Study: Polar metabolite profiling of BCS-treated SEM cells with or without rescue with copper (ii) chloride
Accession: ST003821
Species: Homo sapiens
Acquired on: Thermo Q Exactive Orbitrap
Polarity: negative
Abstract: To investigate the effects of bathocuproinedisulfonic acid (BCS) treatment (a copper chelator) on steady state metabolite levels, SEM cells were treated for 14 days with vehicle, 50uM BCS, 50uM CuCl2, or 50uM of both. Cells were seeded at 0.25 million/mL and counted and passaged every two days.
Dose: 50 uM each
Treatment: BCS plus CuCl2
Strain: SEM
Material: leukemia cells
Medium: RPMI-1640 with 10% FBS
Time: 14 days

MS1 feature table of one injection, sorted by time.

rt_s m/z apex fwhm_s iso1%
169 364.061 2.2e5 33 -
169 241.119 1.1e5 10 -
169 222.982 1.1e6 46 -
169 81.046 5.9e5 114 -
169 259.045 5.0e5 8 -
169 413.942 3.2e5 18 14
169 147.020 2.8e5 54 -
169 297.062 2.5e5 24 23
169 429.022 2.4e5 15 25
169 247.046 1.4e5 13 -
169 153.979 1.4e5 19 -
169 257.067 1.4e5 25 -
169 207.030 1.3e5 28 -
169 141.092 1.2e5 21 -
169 170.009 1.1e5 6 -
169 271.046 1.0e5 42 -
171 549.950 5.4e5 21 24
171 577.124 9.4e5 28 36
171 209.009 4.9e5 12 -
171 167.035 4.2e5 15 -
171 150.002 2.7e5 60 -
171 116.928 2.7e5 80 -
171 259.019 1.9e5 24 -
171 306.968 1.8e5 21 -
171 151.051 1.1e5 22 -
172 557.026 1.3e5 18 45
172 541.050 6.8e5 19 29
172 149.024 5.5e5 18 -
172 109.041 1.6e5 12 -
172 158.082 1.1e5 16 -
174 407.002 1.2e6 26 18
174 339.036 1.7e5 12 -
174 190.054 1.1e6 15 -
174 435.014 2.4e5 9 20
174 442.932 2.3e5 20 -
174 259.017 2.3e5 25 -
174 102.002 2.2e5 9 -
174 132.012 2.0e5 10 -
174 185.009 1.5e5 12 -
174 197.046 1.5e5 22 -
